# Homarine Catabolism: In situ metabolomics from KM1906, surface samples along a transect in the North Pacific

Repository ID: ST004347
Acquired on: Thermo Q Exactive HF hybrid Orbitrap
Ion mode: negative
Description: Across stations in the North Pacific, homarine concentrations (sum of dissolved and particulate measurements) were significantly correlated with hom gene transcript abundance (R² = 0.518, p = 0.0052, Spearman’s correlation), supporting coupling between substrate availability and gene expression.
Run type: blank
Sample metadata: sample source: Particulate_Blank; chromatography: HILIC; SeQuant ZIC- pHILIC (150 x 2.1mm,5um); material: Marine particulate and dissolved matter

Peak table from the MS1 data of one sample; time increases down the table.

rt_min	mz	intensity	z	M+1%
1.70	249.970	1.6e5	-	-
1.70	213.023	1.3e5	-	-
1.70	101.023	9.1e4	-	-
1.70	155.107	8.3e4	-	-
1.71	185.118	1.3e5	-	-
1.71	212.017	1.2e5	-	-
1.73	141.091	1.2e5	-	-
1.73	155.071	4.5e4	-	-
1.74	82.040	1.0e5	-	-
1.74	143.071	8.2e4	-	-
1.74	81.045	7.7e4	-	-
1.76	165.019	9.8e4	-	-
1.78	65.997	6.7e4	-	-
1.79	212.236	2.4e5	-	-
1.79	89.042	1.3e5	-	-
1.79	63.961	7.4e4	-	-
1.79	199.097	6.8e4	-	-
1.79	241.218	6.7e4	-	-
1.81	175.097	1.6e5	-	-
1.81	105.045	5.5e4	-	-
1.82	380.978	1.5e5	-	-
1.82	211.063	6.7e4	-	-
1.84	213.964	1.9e5	-	-
1.84	300.980	1.0e5	-	-
1.84	71.013	7.2e4	-	-
1.86	112.985	1.8e5	-	-
1.86	109.040	1.5e5	-	-
1.86	248.080	1.2e5	-	-
1.87	145.086	2.1e5	-	-
1.89	227.093	1.2e5	-	-
1.89	179.034	1.0e5	-	-
1.89	173.081	5.3e4	-	-
1.89	87.008	5.1e4	-	-
1.92	91.029	9.8e4	-	-
1.92	88.039	7.6e4	-	-
1.92	185.081	7.2e4	-	-
1.93	155.071	1.4e5	-	-
1.93	149.060	8.5e4	-	-
1.93	253.217	8.4e4	-	-
1.93	127.075	8.3e4	-	-
1.93	365.079	8.0e4	-	-
1.93	68.013	7.7e4	-	-
1.93	114.019	5.3e4	-	-
1.95	137.024	1.2e5	-	-
1.96	154.087	2.1e5	-	-
1.96	129.055	2.1e5	-	-
1.96	180.033	1.7e5	-	-
1.96	150.097	1.3e5	-	-
1.96	301.203	9.9e4	-	-
1.96	241.218	7.4e4	-	-
1.99	183.102	1.4e5	-	-
1.99	312.173	5.0e4	-	-
1.99	79.956	5.0e4	-	-
2.01	74.993	2.2e5	-	-
2.01	145.051	1.1e5	-	-
2.01	94.029	7.7e4	-	-
2.03	138.019	2.6e5	-	-
2.03	111.936	6.1e4	-	-
2.04	169.066	1.1e5	-	-
2.04	283.631	5.9e4	-	-
2.06	227.091	1.1e5	-	-
2.06	87.008	6.7e4	-	-
2.07	215.083	5.1e4	-	-
2.09	297.153	1.5e5	-	-
2.09	276.932	8.1e4	-	-
2.09	187.061	6.6e4	-	-
2.10	64.000	9.8e4	-	-
2.10	212.018	9.2e4	-	-
2.10	125.076	6.3e4	-	-
2.10	164.035	5.7e4	-	-
2.12	135.044	2.8e5	-	-
2.12	214.145	1.1e5	-	-
2.12	339.904	7.5e4	-	-
2.13	157.086	2.6e5	-	-
2.13	173.081	1.5e5	-	-
2.13	169.086	7.2e4	-	-
2.13	146.024	6.5e4	-	-
2.13	111.019	4.3e4	-	-
2.15	265.148	6.6e4	-	-
2.16	365.078	2.7e5	-	-
2.16	169.008	1.4e5	-	-
2.20	167.087	1.7e5	-	-
2.20	111.044	1.6e5	-	-
2.20	137.060	6.2e4	-	-
2.20	124.014	5.0e4	-	-
2.21	185.081	1.5e5	-	-
2.21	151.039	1.1e5	-	-
2.21	247.081	8.6e4	-	-
2.21	292.192	8.3e4	-	-
2.21	474.286	7.4e4	-	-
2.23	311.169	2.7e5	1	27
2.23	199.097	2.3e5	-	-
2.23	261.135	2.2e5	-	-
2.23	229.050	1.5e5	-	-
2.23	107.049	1.4e5	-	-
2.23	75.961	1.3e5	-	-
2.23	125.060	1.3e5	-	-
2.23	181.086	1.2e5	-	-
2.23	75.989	1.1e5	-	-
2.23	133.991	9.5e4	-	-
2.23	71.013	7.2e4	-	-
2.23	165.019	6.9e4	-	-
2.24	143.071	2.6e5	-	-
2.24	199.025	2.0e5	-	-
2.24	285.121	1.8e5	-	-
2.24	99.044	1.4e5	-	-
2.24	225.161	1.4e5	-	-
2.24	145.086	1.3e5	-	-
2.24	127.076	1.2e5	-	-
2.24	212.132	1.2e5	-	-
2.24	159.066	1.2e5	-	-
2.24	212.240	1.0e5	-	-
2.24	171.066	8.5e4	-	-
2.24	197.082	5.2e4	-	-
2.24	138.940	4.6e4	-	-
2.26	212.236	2.4e5	-	-
2.26	187.097	2.0e5	-	-
2.26	117.055	1.2e5	-	-
2.26	117.018	1.0e5	-	-
2.26	212.018	9.8e4	-	-
2.26	94.931	7.8e4	-	-
2.26	156.943	7.2e4	-	-
2.26	113.060	5.3e4	-	-
2.27	109.040	2.1e5	-	-
2.27	91.029	1.3e5	-	-
2.27	132.056	1.2e5	-	-
2.27	123.055	1.2e5	-	-
2.27	82.040	1.2e5	-	-
2.27	169.098	9.7e4	-	-
2.27	114.019	7.0e4	-	-
2.27	65.997	6.3e4	-	-
2.29	61.027	6.4e4	-	-
2.30	140.965	8.9e4	-	-
2.30	185.154	4.0e4	-	-
2.32	286.912	2.3e5	-	-
2.32	471.944	1.8e5	-	-
2.32	170.082	9.3e4	-	-
2.32	180.958	6.5e4	-	-
2.32	364.889	4.4e4	-	-
2.33	76.990	9.3e4	-	-
2.33	164.035	6.8e4	-	-
2.33	115.003	5.2e4	-	-
2.35	78.966	2.5e5	-	-
2.35	173.957	2.4e5	-	-
2.35	300.980	1.4e5	-	-
2.36	90.970	2.0e5	-	-
2.36	95.975	1.7e5	-	-
2.36	188.093	9.5e4	-	-
2.38	134.960	1.4e5	-	-
2.38	170.996	1.1e5	-	-
2.38	233.924	6.8e4	-	-
2.39	560.876	1.6e5	-	-
2.39	105.935	8.2e4	-	-
2.39	124.016	5.8e4	-	-
2.39	122.024	5.3e4	-	-
2.41	209.934	5.9e4	-	-
2.42	134.972	9.9e4	-	-
2.42	151.039	6.1e4	-	-
2.44	310.902	1.8e5	-	-
2.44	125.899	1.6e5	-	-
2.44	72.992	6.6e4	-	-
2.45	61.036	6.9e4	-	-
2.45	127.896	6.7e4	-	-
2.45	348.869	5.1e4	-	-
2.47	214.833	8.7e4	-	-
2.47	205.867	7.6e4	-	-
2.47	311.902	7.2e4	-	-
2.49	165.019	7.2e4	-	-
2.49	88.039	5.4e4	-	-
2.49	184.937	4.7e4	-	-
2.50	212.132	9.6e4	-	-
2.50	215.083	7.2e4	-	-
2.50	212.834	5.7e4	-	-
2.50	122.967	5.2e4	-	-
2.52	157.011	8.0e4	-	-
2.53	211.912	2.3e5	-	-
2.53	117.091	2.3e5	-	-
2.53	212.240	1.3e5	-	-
2.53	227.087	1.0e5	-	-
2.53	172.007	7.0e4	-	-
2.53	112.998	6.8e4	-	-
2.53	94.931	6.7e4	-	-
2.53	253.218	6.5e4	-	-
2.53	346.872	4.8e4	-	-
2.53	95.024	4.7e4	-	-
2.55	82.029	1.0e5	-	-
2.55	82.040	1.0e5	-	-
2.55	95.028	5.0e4	-	-
2.56	125.899	9.8e4	-	-
2.56	155.946	9.7e4	-	-
2.56	146.024	8.8e4	-	-
2.56	269.249	8.3e4	-	-
2.56	326.188	5.8e4	-	-
2.56	105.045	5.5e4	-	-
2.58	61.017	2.9e5	-	-
2.58	61.001	1.8e5	-	-
2.61	61.017	2.4e5	-	-
2.61	292.892	1.6e5	-	-
2.61	88.003	4.5e4	-	-
2.62	174.954	1.7e5	-	-
